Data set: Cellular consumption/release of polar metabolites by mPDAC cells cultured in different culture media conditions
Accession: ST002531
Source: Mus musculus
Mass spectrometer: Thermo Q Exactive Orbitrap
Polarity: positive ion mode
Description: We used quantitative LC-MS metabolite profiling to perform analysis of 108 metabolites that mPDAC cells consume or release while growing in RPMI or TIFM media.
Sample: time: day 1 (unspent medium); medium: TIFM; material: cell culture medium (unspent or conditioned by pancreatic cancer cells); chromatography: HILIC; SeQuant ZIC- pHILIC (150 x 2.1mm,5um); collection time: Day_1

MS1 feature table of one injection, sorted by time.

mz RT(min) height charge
240.110 7.03 1.7e5 -
147.077 7.03 1.3e5 -
865.315 7.03 1.1e5 -
262.145 7.03 1.1e5 -
256.176 7.03 7.8e4 -
192.160 7.03 6.3e4 -
94.785 7.03 5.0e4 -
185.129 7.05 2.0e5 -
207.105 7.05 9.9e4 -
158.097 7.05 9.3e4 -
211.170 7.05 8.2e4 -
356.373 7.05 7.8e4 -
189.068 7.05 6.5e4 -
214.181 7.05 6.1e4 -
142.117 7.05 5.9e4 -
118.106 7.05 5.3e4 -
118.123 7.07 3.4e5 -
155.155 7.07 1.6e5 -
336.327 7.07 1.3e5 -
138.055 7.09 1.1e5 -
177.070 7.09 7.1e4 -
232.191 7.09 4.2e4 -
140.119 7.11 5.7e4 -
151.087 7.11 5.7e4 -
335.012 7.13 6.7e4 -
865.331 7.13 6.4e4 -
115.618 7.13 4.5e4 -
340.349 7.15 8.8e4 -
173.117 7.15 7.6e4 -
91.113 7.15 7.2e4 -
180.676 7.15 5.9e4 -
138.067 7.15 5.9e4 -
208.109 7.15 5.2e4 -
347.863 7.15 4.5e4 -
102.128 7.17 1.8e5 -
426.045 7.17 1.2e5 -
212.085 7.17 1.1e5 -
512.175 7.17 7.9e4 -
152.032 7.17 7.9e4 -
288.057 7.17 7.2e4 -
226.108 7.17 7.0e4 -
186.161 7.17 6.9e4 -
113.048 7.17 5.9e4 -
194.129 7.17 5.2e4 -
227.066 7.17 5.2e4 -
83.171 7.17 5.1e4 -
136.062 7.17 4.5e4 -
157.061 7.17 4.2e4 -
107.608 7.17 4.0e4 -
205.085 7.19 4.8e5 -
240.171 7.19 8.2e4 -
130.062 7.19 8.0e4 -
198.076 7.19 8.0e4 -
183.113 7.19 6.9e4 -
212.113 7.19 6.7e4 -
157.049 7.19 6.1e4 -
380.338 7.19 5.4e4 -
264.160 7.19 5.2e4 -
105.068 7.19 5.0e4 -
250.179 7.19 4.8e4 -
282.049 7.19 4.6e4 -
245.091 7.21 3.5e5 -
280.166 7.21 2.9e5 -
455.182 7.21 1.2e5 -
392.289 7.21 8.3e4 -
230.125 7.21 8.3e4 -
334.191 7.21 7.7e4 -
285.120 7.21 7.5e4 -
194.103 7.21 7.5e4 -
204.087 7.21 6.6e4 -
179.031 7.21 6.3e4 -
271.363 7.21 5.3e4 -
202.108 7.21 5.2e4 -
173.093 7.21 5.0e4 -
122.097 7.21 4.9e4 -
456.971 7.21 4.0e4 -
605.248 7.21 3.8e4 -
176.094 7.23 5.4e5 -
168.077 7.23 3.8e5 -
348.067 7.23 3.6e5 -
166.054 7.23 1.6e5 -
347.071 7.23 1.3e5 -
159.494 7.23 1.3e5 -
246.243 7.23 9.9e4 -
116.072 7.23 8.4e4 -
210.113 7.23 7.9e4 -
405.201 7.23 7.7e4 -
280.140 7.23 6.8e4 -
380.132 7.23 6.3e4 -
772.079 7.23 6.0e4 -
824.701 7.23 5.5e4 -
307.102 7.23 4.9e4 -
193.059 7.23 4.9e4 -
468.304 7.23 4.8e4 -
154.087 7.23 4.3e4 -
581.428 7.25 1.3e5 1
161.066 7.25 1.2e5 -
174.097 7.25 1.1e5 -
134.064 7.25 9.5e4 -
152.094 7.25 7.6e4 -
192.062 7.25 7.3e4 -
153.078 7.25 6.7e4 -
171.138 7.25 6.1e4 -
238.156 7.25 5.7e4 -
231.125 7.25 4.8e4 -
244.080 7.27 2.8e5 -
113.054 7.27 2.0e5 -
195.100 7.27 5.6e4 -
224.285 7.27 4.0e4 -
268.105 7.27 3.8e4 -
229.123 7.29 2.2e5 -
146.083 7.29 1.8e5 -
424.040 7.29 9.0e4 -
167.013 7.29 5.4e4 -
352.322 7.29 5.3e4 -
227.140 7.29 5.1e4 -
137.071 7.29 4.8e4 -
79.990 7.29 4.3e4 -
169.081 7.29 4.2e4 -
424.008 7.29 4.0e4 -
182.118 7.29 3.8e4 -
264.167 7.31 1.9e5 -
269.071 7.31 1.2e5 -
166.094 7.31 6.8e4 -
332.150 7.31 5.8e4 -
106.981 7.31 4.3e4 -
188.461 7.31 4.2e4 -
209.154 7.31 4.1e4 -
164.094 7.33 4.5e5 -
129.076 7.33 4.4e5 -
296.157 7.33 4.3e5 -
116.072 7.33 2.0e5 -
167.101 7.33 1.5e5 -
191.093 7.33 1.3e5 -
317.208 7.33 9.6e4 -
206.128 7.33 7.6e4 -
553.852 7.33 6.3e4 -
243.075 7.33 5.7e4 -
261.161 7.33 4.9e4 -
275.278 7.33 4.8e4 -
119.084 7.35 7.6e4 -
219.077 7.35 6.8e4 -
289.161 7.35 6.8e4 -
364.343 7.35 5.0e4 -
281.170 7.35 4.8e4 -
360.180 7.35 4.5e4 -
570.458 7.35 3.9e4 -
190.085 7.35 3.8e4 -
84.045 7.35 3.7e4 -
178.123 7.37 3.5e5 -
267.167 7.37 9.1e4 -
444.895 7.37 5.5e4 -
106.972 7.37 4.9e4 -
432.173 7.37 4.8e4 -
195.108 7.37 3.8e4 -
196.111 7.39 7.5e5 -
171.077 7.39 4.6e5 -
172.061 7.39 4.0e5 -
218.093 7.39 3.5e5 -
292.151 7.39 1.5e5 -
167.113 7.39 1.3e5 -
104.074 7.39 9.4e4 -
227.044 7.39 7.9e4 -
115.123 7.39 6.9e4 -
165.104 7.39 6.4e4 -
252.096 7.39 4.6e4 -
203.103 7.39 4.3e4 -
179.084 7.39 4.2e4 -
350.327 7.39 4.2e4 -
229.155 7.39 4.1e4 -
138.095 7.41 2.0e5 -
268.151 7.41 1.2e5 -
151.036 7.41 8.6e4 -
161.093 7.41 5.6e4 -
239.149 7.41 4.9e4 -
142.123 7.41 4.5e4 -
108.069 7.41 4.2e4 -
391.961 7.41 3.9e4 -
261.122 7.43 3.8e5 1
209.114 7.43 1.5e5 -
208.040 7.43 5.3e4 -
192.160 7.43 4.2e4 -
161.074 7.45 2.5e5 -
179.056 7.45 1.5e5 -
183.161 7.45 9.9e4 -
302.276 7.45 9.0e4 -
179.049 7.45 8.4e4 -
175.108 7.45 6.8e4 -
134.091 7.45 6.0e4 -
138.067 7.45 4.1e4 -
157.074 7.47 9.9e5 -
152.102 7.47 2.5e5 -
136.043 7.47 1.1e5 -
301.172 7.47 1.0e5 -
223.150 7.47 1.0e5 -
192.112 7.47 4.5e4 -
220.082 7.47 4.5e4 -
156.077 7.49 3.0e5 -
168.946 7.49 7.1e4 -
156.071 7.49 5.6e4 -
